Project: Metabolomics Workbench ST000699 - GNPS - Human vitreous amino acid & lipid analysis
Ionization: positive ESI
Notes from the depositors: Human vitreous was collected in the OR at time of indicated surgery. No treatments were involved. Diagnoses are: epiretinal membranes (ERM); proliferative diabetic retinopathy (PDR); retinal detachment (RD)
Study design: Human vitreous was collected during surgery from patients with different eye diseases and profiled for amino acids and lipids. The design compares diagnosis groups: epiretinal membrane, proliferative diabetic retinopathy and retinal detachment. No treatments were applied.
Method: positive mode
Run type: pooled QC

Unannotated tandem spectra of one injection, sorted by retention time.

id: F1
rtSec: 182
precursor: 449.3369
mass_to_charge: [59.062,88.110,227.198,256.963,449.333]
rel: [54.7,6.3,3.4,3.6,100.0]

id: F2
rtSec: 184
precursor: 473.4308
mass_to_charge: [59.063,88.113,473.434]
rel: [18.9,100.0,54.2]

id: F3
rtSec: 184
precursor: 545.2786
mass_to_charge: [165.027,183.043,229.004,355.285,356.282,379.111,383.318,384.321,435.169,435.212,545.281]
rel: [7.4,17.1,45.0,10.5,10.9,7.0,15.1,6.1,100.0,5.7,33.3]

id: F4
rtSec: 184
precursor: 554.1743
mass_to_charge: [207.033,223.063,225.043,266.999,281.052,297.081,299.063,341.022,355.068,371.103,519.144,537.151,554.182]
rel: [7.3,28.2,4.8,19.3,18.7,6.9,4.7,5.1,92.4,100.0,4.2,5.7,16.5]

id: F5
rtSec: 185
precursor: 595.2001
mass_to_charge: [59.065,533.924,595.200]
rel: [44.4,12.5,100.0]

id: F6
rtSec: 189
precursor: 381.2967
mass_to_charge: [182.188,214.950,260.956,298.955,323.226,339.971,340.207,341.228,341.245,364.307,364.327,381.297]
rel: [1.1,1.9,10.0,0.7,14.9,2.3,1.6,1.6,2.3,2.4,3.2,100.0]

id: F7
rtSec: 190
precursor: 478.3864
mass_to_charge: [88.112,281.035,323.220,329.268,338.186,338.208,355.227,382.273,401.220,401.234,420.211,461.222,461.243,461.279,478.382]
rel: [100.0,8.9,6.4,25.8,9.8,6.5,15.6,10.4,23.7,7.1,14.6,19.1,15.3,31.8,58.9]

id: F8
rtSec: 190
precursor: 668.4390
mass_to_charge: [309.209,310.210,323.224,324.232,328.229,341.235,342.244,383.245,384.244,564.264,595.268,607.498,608.499,626.509,651.321,651.333,668.437]
rel: [28.3,16.2,68.8,55.7,9.4,23.0,24.0,9.5,7.7,4.8,4.9,15.7,100.0,8.8,5.2,6.2,6.3]

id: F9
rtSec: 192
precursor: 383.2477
mass_to_charge: [323.225,341.237]
rel: [100.0,31.2]

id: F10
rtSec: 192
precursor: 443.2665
mass_to_charge: [309.209,323.224,327.221,341.237,383.245,401.257,443.265]
rel: [39.0,100.0,11.6,34.7,15.1,4.3,23.4]

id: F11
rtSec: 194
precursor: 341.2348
mass_to_charge: [323.225,341.236]
rel: [100.0,34.6]

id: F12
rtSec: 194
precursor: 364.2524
mass_to_charge: [57.075,71.088,95.088,253.256,254.253,255.257,323.167,323.224,327.297,328.297,329.296,341.232,341.249,347.307,359.249,364.252]
rel: [6.5,4.1,5.5,10.9,6.0,21.2,4.5,99.9,6.8,6.8,100.0,20.4,12.4,73.5,5.9,12.6]

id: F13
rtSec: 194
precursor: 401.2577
mass_to_charge: [323.228,341.239,343.194,383.240,383.261,383.283]
rel: [100.0,30.3,54.7,17.1,21.4,21.4]

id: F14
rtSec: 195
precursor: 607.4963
mass_to_charge: [219.177,323.226,341.238,547.250,607.495]
rel: [7.2,100.0,39.2,9.2,90.1]

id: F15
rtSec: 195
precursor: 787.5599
mass_to_charge: [309.208,309.223,327.220,383.243,383.272,401.261,443.217,443.269,502.213,503.196,607.489,653.503,667.517,668.509,685.530,705.479,727.434,727.466,727.537,727.585,787.557]
rel: [22.1,8.7,8.9,12.6,4.0,10.2,6.5,88.1,4.6,12.0,10.4,20.0,95.4,7.9,4.0,4.1,13.1,20.5,59.6,4.1,100.0]

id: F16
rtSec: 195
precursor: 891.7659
mass_to_charge: [323.223,341.238,359.242,607.499,625.490,746.469,771.483,891.772]
rel: [23.9,24.3,4.0,80.1,9.2,4.3,5.9,100.0]

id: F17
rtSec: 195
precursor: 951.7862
mass_to_charge: [323.227,607.500,667.516,891.768,951.790]
rel: [5.5,15.7,100.0,13.6,23.3]

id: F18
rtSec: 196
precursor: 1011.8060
mass_to_charge: [667.517,668.535,685.527,727.539,951.713,951.761,951.794,1011.811]
rel: [100.0,4.4,7.1,16.5,5.3,7.9,14.4,95.5]

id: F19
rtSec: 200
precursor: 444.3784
mass_to_charge: [59.063,323.231,324.230,341.243,342.244,384.253,427.301,444.377]
rel: [73.2,10.3,21.8,2.9,8.1,6.7,4.0,100.0]

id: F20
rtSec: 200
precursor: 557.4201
mass_to_charge: [59.063,88.116,133.088,167.165,223.061,224.070,267.014,284.053,338.966,338.982,356.068,357.072,372.106,372.231,373.105,374.098,419.188,495.210,496.957,497.197,522.143,531.243,539.210,557.414]
rel: [100.0,6.8,10.4,9.3,16.1,22.9,8.8,9.1,19.9,6.6,10.2,27.2,6.1,7.0,34.8,24.4,7.4,16.0,12.0,46.2,16.5,12.5,4.2,71.2]

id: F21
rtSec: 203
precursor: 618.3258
mass_to_charge: [88.113,219.173,261.151,454.181,601.336,618.334]
rel: [52.9,5.8,5.0,3.3,30.0,100.0]

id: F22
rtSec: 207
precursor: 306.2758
mass_to_charge: [88.111,113.061,171.096,219.173,227.204,306.275]
rel: [8.1,14.5,4.8,20.7,5.5,100.0]

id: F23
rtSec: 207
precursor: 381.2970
mass_to_charge: [172.946,176.933,214.952,216.985,260.960,278.974,298.953,381.294]
rel: [31.7,5.2,14.4,2.9,33.3,9.8,15.3,100.0]

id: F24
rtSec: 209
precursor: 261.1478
mass_to_charge: [98.975,98.987,99.979,116.987,131.086,140.002,141.007,158.993,159.031,160.001,160.034,160.041,177.011,177.041,178.008,201.026,201.056,219.050,220.031,220.065,226.194]
rel: [100.0,14.4,31.8,32.4,17.1,34.8,33.3,56.6,30.7,37.9,46.3,9.5,5.0,14.9,10.0,15.9,5.3,5.5,16.7,16.7,22.5]

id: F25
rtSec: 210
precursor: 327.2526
mass_to_charge: [55.081,57.072,59.060,77.042,98.983,109.104,127.111,151.050,152.061,152.084,153.068,153.092,171.081,204.943,215.029,233.036,251.002,251.051,310.305,327.255]
rel: [2.3,11.9,3.2,3.6,12.6,1.1,8.9,2.6,5.2,5.2,7.8,1.3,5.5,6.8,10.8,1.6,5.0,17.5,22.3,100.0]

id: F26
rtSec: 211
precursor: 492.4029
mass_to_charge: [102.128,251.043,307.111,363.169,419.226,475.294]
rel: [100.0,7.1,13.6,22.8,12.2,18.5]

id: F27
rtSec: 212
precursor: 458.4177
mass_to_charge: [88.114,253.727,324.227,355.246,398.300,424.248,458.424]
rel: [100.0,4.3,4.8,5.1,9.0,7.4,67.4]

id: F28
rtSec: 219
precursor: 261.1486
mass_to_charge: [56.966,98.975,99.978,140.003,141.006,141.039,142.037,158.996,159.034,159.999,160.039,178.012,201.032,201.060,220.053]
rel: [4.8,100.0,52.1,30.1,46.7,15.1,15.2,36.1,60.2,38.3,50.6,17.0,4.5,65.5,9.4]

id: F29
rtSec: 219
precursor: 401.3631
mass_to_charge: [59.059,67.058,109.102,127.114,239.236,296.955,365.336,383.313,383.348]
rel: [6.1,5.6,88.6,19.6,9.6,8.6,47.8,6.5,100.0]

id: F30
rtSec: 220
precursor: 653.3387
mass_to_charge: [181.026,369.182,413.260,447.166,597.274,621.312,636.321,653.336]
rel: [7.9,100.0,4.6,33.1,7.1,6.5,7.1,100.0]

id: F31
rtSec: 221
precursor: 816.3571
mass_to_charge: [133.064,249.111,313.088,515.191,665.259,781.327,799.332,816.363]
rel: [11.9,4.8,4.2,6.6,100.0,58.7,52.5,77.7]

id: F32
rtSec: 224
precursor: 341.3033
mass_to_charge: [57.069,59.064,71.089,91.054,98.976,152.061,158.996,165.071,178.999,180.980,182.082,187.033,214.955,228.091,229.050,233.038,247.052,296.954,341.302]
rel: [1.7,4.2,4.3,2.1,3.3,10.4,7.0,3.1,4.4,4.5,3.0,1.5,1.6,5.0,3.3,6.7,8.7,9.5,100.0]

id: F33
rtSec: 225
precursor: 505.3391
mass_to_charge: [59.064,59.070,102.128,133.061,134.067,149.028,187.148,188.152,238.933,262.976,324.226,328.305,344.210,362.929,386.254,400.930,444.919,444.956,449.130,505.342]
rel: [25.2,5.9,3.9,3.3,5.5,12.8,2.6,2.6,3.0,6.2,6.9,6.9,5.3,5.5,1.9,9.6,4.0,6.1,4.1,100.0]

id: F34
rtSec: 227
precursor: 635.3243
mass_to_charge: [163.110,173.100,219.173,219.181,223.050,271.210,305.035,343.095,361.096,411.074,413.268,467.146,468.885,470.868,471.202,523.198,523.229,579.233,579.263,594.155,633.119,635.324]
rel: [2.3,1.6,6.4,3.1,3.6,4.0,1.3,1.8,6.7,5.2,2.5,11.0,2.1,1.1,1.1,15.1,1.7,1.8,26.0,1.8,4.9,100.0]

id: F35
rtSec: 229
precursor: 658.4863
mass_to_charge: [133.066,177.092,177.114,459.257,459.275,459.287,552.238,617.175,641.495,658.488]
rel: [3.0,27.4,2.1,5.6,1.2,1.2,1.8,1.9,2.8,100.0]

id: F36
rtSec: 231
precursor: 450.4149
mass_to_charge: [59.063,60.066,341.054,347.314,433.148,433.386,450.411]
rel: [100.0,10.2,4.7,19.1,4.5,8.9,10.2]

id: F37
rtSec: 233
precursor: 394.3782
mass_to_charge: [57.072,59.063,59.085,72.092,89.062,133.088,149.023,150.027,151.030,152.030,167.029,168.037,169.038,177.116,195.124,281.171,335.129,377.329,394.383]
rel: [4.1,100.0,4.8,5.8,5.8,7.0,44.1,41.5,53.9,13.0,6.5,7.6,12.1,4.9,34.5,4.2,8.2,41.2,32.4]

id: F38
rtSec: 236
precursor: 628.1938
mass_to_charge: [223.064,266.999,281.052,297.083,341.018,355.070,371.102,429.089,445.121,593.158,611.169,628.195]
rel: [22.7,13.6,16.5,8.0,15.7,85.7,100.0,15.0,26.8,7.6,4.9,53.6]

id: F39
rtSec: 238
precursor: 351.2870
mass_to_charge: [88.115,98.974,128.955,137.131,149.099,151.093,165.160,178.958,186.997,221.011,244.923,263.066,281.063,290.855,333.302,351.284]
rel: [1.8,1.0,5.7,3.6,1.7,0.9,1.8,1.9,1.9,2.1,1.1,0.6,1.8,1.8,1.3,100.0]

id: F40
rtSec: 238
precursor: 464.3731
mass_to_charge: [74.064,74.098,88.115,149.025,149.043,171.137,181.041,223.140,257.001,337.305,343.006,358.032,358.323,444.174,447.325,464.371]
rel: [5.3,75.5,10.3,6.2,5.4,30.8,6.9,3.3,3.5,5.4,5.4,5.5,5.5,3.1,8.1,100.0]

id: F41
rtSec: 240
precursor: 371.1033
mass_to_charge: [59.063,101.062,111.050,129.054,136.950,147.065,149.049,162.931,164.109,204.979,264.922,266.995,268.974,281.060,326.975,353.946,355.068,355.079]
rel: [62.2,7.9,8.3,31.4,4.6,4.8,14.5,10.1,15.2,17.0,25.7,100.0,98.8,26.5,28.5,52.0,98.5,14.9]

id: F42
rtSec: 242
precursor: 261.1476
mass_to_charge: [71.953,98.976,99.980,116.987,140.001,141.005,141.041,158.014,158.998,159.033,160.000,160.040,177.009,178.006,180.976,200.019,201.025,201.065,219.087,238.114,244.206]
rel: [5.4,100.0,32.6,11.9,30.8,27.6,6.4,4.3,72.7,15.9,44.3,11.9,6.9,5.1,8.6,7.1,8.2,28.4,4.7,8.6,5.0]

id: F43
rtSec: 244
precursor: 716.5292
mass_to_charge: [149.020,167.035,177.091,177.111,220.175,279.158,326.340,391.287,503.302,512.901,530.286,531.305,619.436,675.245,716.530]
rel: [1.9,0.8,17.6,1.0,1.8,2.0,10.6,10.7,1.9,0.9,1.3,1.0,1.0,0.7,100.0]

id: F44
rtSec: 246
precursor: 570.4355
mass_to_charge: [133.065,177.091,371.207,570.437]
rel: [5.2,63.0,13.5,100.0]

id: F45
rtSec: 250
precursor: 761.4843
mass_to_charge: [179.106,219.174,688.393,744.455,761.484]
rel: [4.2,85.1,3.9,10.2,100.0]

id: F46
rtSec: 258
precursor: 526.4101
mass_to_charge: [133.064,177.090,327.183,509.401,526.414]
rel: [10.9,99.7,30.5,9.2,100.0]

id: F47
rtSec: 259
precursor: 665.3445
mass_to_charge: [59.051,59.054,119.086,133.065,173.152,195.115,233.171,235.146,237.164,279.123,307.119,395.181,411.184,413.198,413.256,429.198,441.190,458.976,531.267,545.249,559.173,561.193,578.927,603.084,621.231,656.500,657.003,665.346]
rel: [2.1,1.4,16.7,21.2,1.8,1.6,4.6,12.3,24.2,8.8,11.7,1.8,15.4,2.8,3.3,5.7,9.6,1.5,1.6,3.2,2.2,1.6,1.7,1.7,1.7,4.1,1.8,100.0]

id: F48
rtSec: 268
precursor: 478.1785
mass_to_charge: [73.049,88.113,207.032,221.085,223.064,225.043,266.999,281.051,285.010,297.082,299.063,355.070,371.102,478.178]
rel: [4.2,13.4,13.3,19.7,25.8,6.0,22.7,74.5,5.4,33.2,10.3,79.1,100.0,23.2]

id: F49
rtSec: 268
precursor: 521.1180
mass_to_charge: [154.937,223.053,223.061,256.969,281.061,330.939,334.859,334.873,354.842,372.925,378.938,400.894,400.936,400.986,406.861,415.011,416.960,418.952,418.981,459.298]
rel: [8.7,10.5,57.5,5.6,46.9,57.3,24.0,6.4,13.2,13.5,6.8,7.0,7.0,26.3,21.2,28.5,100.0,7.2,7.2,15.0]

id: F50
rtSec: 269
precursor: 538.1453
mass_to_charge: [207.032,209.010,223.064,225.040,265.022,281.050,297.081,299.062,415.044,431.072,503.109,521.118,538.146]
rel: [29.1,5.0,100.0,14.8,4.8,94.5,17.1,39.1,4.2,4.5,9.0,35.9,34.1]

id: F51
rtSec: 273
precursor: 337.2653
mass_to_charge: [59.060,216.953,234.967,256.961,279.092,337.262]
rel: [9.2,17.6,55.0,28.8,100.0,63.6]
